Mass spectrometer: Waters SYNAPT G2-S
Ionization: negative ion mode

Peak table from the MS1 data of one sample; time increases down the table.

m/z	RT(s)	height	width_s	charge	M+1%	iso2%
223.029	35	1.1e2	2	-	-	-
232.976	36	9.9e1	2	-	-	-
232.926	37	1.6e2	4	-	-	-
218.007	37	1.3e2	6	-	-	-
94.929	38	7.6e1	2	-	-	-
92.931	38	1.2e2	3	-	-	-
92.931	41	1.2e2	4	-	-	-
223.028	41	1.1e2	3	-	-	-
218.008	43	1.7e2	2	-	-	-
116.976	43	1.1e2	1	-	-	-
84.955	44	1.3e2	2	-	-	-
232.976	45	1.8e2	4	-	-	-
232.925	45	1.8e2	3	-	-	-
116.975	46	1.8e2	5	-	-	-
201.027	46	1.4e2	3	-	-	-
172.963	47	8.5e1	1	-	-	-
173.015	49	1.0e2	2	-	-	-
284.269	49	1.4e2	2	-	-	-
232.978	49	9.7e1	2	-	-	-
232.923	50	1.0e2	2	-	-	-
154.950	50	1.8e2	3	-	-	-
174.993	50	8.1e1	1	-	-	-
232.976	51	1.7e2	2	-	-	-
178.053	52	1.2e2	2	-	-	-
173.016	52	7.3e1	2	-	-	-
256.237	52	9.4e1	2	-	-	-
82.957	53	1.6e2	3	-	-	-
59.017	56	1.6e2	5	-	-	-
223.030	56	1.1e2	3	-	-	-
232.975	56	1.7e2	5	-	-	-
174.995	57	8.7e1	1	-	-	-
223.032	58	1.2e2	1	-	-	-
183.068	60	1.3e2	2	-	-	-
223.028	60	1.3e2	5	-	-	-
232.976	61	1.4e2	3	-	-	-
183.067	63	1.0e2	2	-	-	-
116.975	65	1.4e2	2	-	-	-
92.931	66	1.0e2	1	-	-	-
223.027	69	1.1e2	3	-	-	-
284.266	70	1.4e2	5	-	-	-
